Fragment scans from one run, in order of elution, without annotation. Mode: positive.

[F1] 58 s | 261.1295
203.0323 5
229.0494 16
261.1292 100

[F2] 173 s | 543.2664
70.0639 19
110.0691 31
129.1011 5
171.1511 5
195.0857 11
201.1223 9
220.1066 5
237.1355 6
265.1258 6
279.1319 100
280.1378 25
324.1309 5
336.2022 20
393.2299 5
439.1564 29
482.1920 7
510.1912 11
522.2644 5

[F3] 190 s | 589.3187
132.1008 7
157.1352 11
171.0762 9
171.1105 7
185.1283 15
189.0858 23
189.1225 24
190.0878 7
217.0798 81
218.0833 8
270.1049 7
288.1170 100
289.1186 8
302.2049 10
373.2040 5
401.2006 8
558.0070 7
589.3122 6

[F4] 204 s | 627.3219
86.0950 2
129.1053 3
136.0764 2
158.0929 2
187.1059 2
340.1489 2
540.0091 2
542.0057 3
569.3111 12
570.3309 4
624.0320 23
625.0328 4
627.3195 100

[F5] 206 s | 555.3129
70.0641 12
101.0685 5
129.0656 4
129.1006 9
155.0796 7
183.1130 4
183.1465 5
227.1010 4
229.1530 100
230.1567 16
240.1322 4
284.1246 6
301.1505 6
335.1613 4
355.1573 6
412.1852 5
454.2263 4
541.2659 6

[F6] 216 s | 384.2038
349.0718 10
384.2039 100

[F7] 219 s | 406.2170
84.0801 3
89.0590 4
112.0843 3
133.0855 5
141.1040 3
144.0745 3
403.2038 4
403.7130 5
406.2166 100

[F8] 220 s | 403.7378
89.0594 66
110.0692 51
120.0788 100
129.0985 60
133.0864 67
218.9346 47
277.0953 48

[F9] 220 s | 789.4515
86.0962 4
129.1038 4
136.0739 3
541.2783 3
789.4466 100

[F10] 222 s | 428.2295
86.0952 2
129.1019 3
133.0861 2
144.0758 2
177.1087 4
233.0654 2
425.7183 3
426.2235 2
428.2299 100

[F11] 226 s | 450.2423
86.0949 2
89.0586 4
120.0788 2
129.1018 2
133.0850 3
144.0762 2
174.0717 2
177.1120 3
218.1004 2
263.1277 1
447.2325 5
447.7377 5
448.2291 3
450.2429 100

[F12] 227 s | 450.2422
86.0963 8
120.0808 14
129.1015 9
173.1256 6
450.2417 100

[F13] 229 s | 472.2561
89.0569 1
129.0992 2
133.0851 3
134.0882 2
166.0869 2
177.1094 2
199.0924 1
295.1759 1
469.2478 4
469.7507 4
470.2472 1
472.2559 100

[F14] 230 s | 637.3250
84.0803 8
129.1004 4
136.0731 10
158.0990 5
159.0923 4
263.1339 4
279.1298 8
329.1461 8
343.1653 36
344.1729 100
345.1732 22
469.2515 14
510.2354 4
512.2382 16
513.2555 6
637.3219 43

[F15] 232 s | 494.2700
89.0576 1
120.0816 1
129.0987 2
133.0840 3
144.0762 1
166.0880 1
177.1112 2
491.2603 4
491.7567 1
492.2553 2
494.2691 100

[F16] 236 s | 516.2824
84.0783 3
129.1013 3
133.0859 3
136.0744 4
209.1638 2
516.2825 100

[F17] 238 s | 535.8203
89.0583 65
129.1031 45
133.0867 100
136.0730 57
144.0744 72
155.0790 39
177.1108 48

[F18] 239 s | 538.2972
136.0737 9
250.1618 4
274.8994 4
538.2965 100

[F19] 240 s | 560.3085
86.0952 2
89.0595 3
110.0699 1
120.0789 1
129.1001 2
133.0881 2
557.3003 2
557.8003 2
560.3088 100

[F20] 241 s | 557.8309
86.0963 69
110.0692 83
134.0927 72
136.0758 64
144.0751 100
173.1266 65

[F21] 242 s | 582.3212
89.0586 1
120.0786 1
129.1008 1
132.1028 1
133.0828 1
166.0872 1
177.1102 2
579.8153 2
582.3223 100

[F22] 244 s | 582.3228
84.0804 6
86.0964 7
110.0703 5
129.1015 8
133.0834 7
144.0728 5
168.0748 5
579.3327 6
582.3219 100

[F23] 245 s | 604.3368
86.0962 5
129.1003 5
136.0749 5
159.0898 5
166.0884 6
245.1264 4
602.3249 4
604.3333 100

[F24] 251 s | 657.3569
177.1015 2
199.1820 2
361.1736 3
419.2241 2
487.2653 22
488.2682 7
655.3441 6
655.8568 2
657.3554 100

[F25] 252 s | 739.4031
136.0757 5
144.1001 12
167.0733 3
168.0794 100
169.0837 15
170.0935 7
303.1502 4
351.1905 44
352.1909 14
353.1973 3
371.2138 3
379.2107 3
532.2927 4
550.2993 18
551.3049 9
703.3890 4
721.3883 9
722.3920 7

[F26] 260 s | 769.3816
86.0945 2
144.1008 2
167.0726 3
168.0798 100
169.0823 18
170.0861 2
383.1822 3
399.1748 9
554.3015 3
581.2615 2
598.2834 5
753.3900 4
769.3782 47

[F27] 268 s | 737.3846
167.0728 4
168.0793 100
169.0844 12
184.0739 25
185.0762 4
333.1792 4
335.2006 4
367.2340 21
368.2393 3
513.2462 4
530.2777 10
531.2797 4
546.2645 3
550.2954 5
685.3398 5
717.3608 28
718.3677 13
737.3941 4

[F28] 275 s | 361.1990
76.0376 2
112.0753 5
144.1003 43
145.1020 4
167.0712 7
168.0794 100
169.0832 15

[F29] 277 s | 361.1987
98.0587 3
130.0849 31
131.0878 2
144.1005 17
160.0947 2
167.0712 8
168.0794 100
169.0836 17
170.0921 2
184.0738 10

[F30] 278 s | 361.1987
98.0595 5
120.0789 2
130.0850 32
131.0875 2
144.1008 13
146.0956 2
167.0716 6
168.0792 100
169.0838 18
184.0746 5

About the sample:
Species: Homo sapiens
MS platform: maXis
Preparation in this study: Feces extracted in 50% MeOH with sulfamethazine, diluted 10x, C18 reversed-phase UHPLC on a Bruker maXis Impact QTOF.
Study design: Fecal samples from people with HIV who use opioids and methamphetamine were profiled by untargeted metabolomics. Each sample was run with and without a buffer, alongside blanks and standard mixes. The design mainly compares the two preparations.
Sample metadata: clinical group: HIV infection with opioid and methamphetamine addiction; material: feces; extract: 50% methanol; method: C18 RP-UHPLC, Bruker maXis Impact; treatment: no buffer
Title: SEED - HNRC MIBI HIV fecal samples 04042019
